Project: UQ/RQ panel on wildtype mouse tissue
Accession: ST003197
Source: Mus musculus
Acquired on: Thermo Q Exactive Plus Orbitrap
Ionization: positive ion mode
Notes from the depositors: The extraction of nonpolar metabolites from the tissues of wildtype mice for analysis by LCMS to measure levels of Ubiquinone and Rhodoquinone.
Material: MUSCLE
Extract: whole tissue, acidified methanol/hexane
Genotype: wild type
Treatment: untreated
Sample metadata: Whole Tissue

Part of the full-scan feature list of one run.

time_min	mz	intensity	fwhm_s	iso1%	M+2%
7.68	673.489	4.1e4	26	-	-
7.68	957.719	2.7e4	4	-	-
7.68	853.593	2.4e4	7	-	-
7.68	624.581	2.2e4	25	-	-
7.68	964.739	2.2e4	12	-	-
7.68	977.686	2.0e4	7	-	-
7.69	872.750	4.5e4	25	-	-
7.69	930.681	2.5e4	6	-	-
7.69	786.601	2.4e4	4	-	-
7.70	839.655	4.4e4	25	-	-
7.70	890.642	2.6e4	34	-	-
7.70	672.518	2.6e4	10	-	-
7.70	800.571	2.6e4	4	-	-
7.70	635.444	2.3e4	3	-	-
7.70	761.588	2.2e4	17	-	-
7.70	692.477	2.2e4	15	-	-
7.70	916.830	2.1e4	8	-	-
7.70	810.547	2.0e4	4	-	-
7.71	888.751	3.1e4	9	-	-
7.71	659.516	2.3e4	12	-	-
7.72	929.684	5.1e4	23	-	-
7.72	928.712	4.6e4	31	-	-
7.72	954.735	2.9e4	9	-	-
7.72	963.728	2.8e4	2	-	-
7.72	900.659	2.7e4	6	-	-
7.72	723.501	2.6e4	53	-	-
7.72	748.541	2.5e4	14	-	-
7.72	971.749	2.3e4	5	-	-
7.72	792.548	2.3e4	12	-	-
7.72	981.709	2.0e4	21	-	-
7.72	737.496	2.0e4	4	-	-
7.72	651.444	2.0e4	6	-	-
7.73	666.464	2.8e4	18	-	-
7.74	793.558	2.6e4	12	-	-
7.75	788.603	3.3e4	37	-	-
7.75	691.499	2.1e4	9	-	-
7.76	890.807	2.7e4	12	-	-
7.76	874.805	2.7e4	24	-	-
7.77	811.569	2.9e4	7	-	-
7.77	645.455	2.6e4	6	-	-
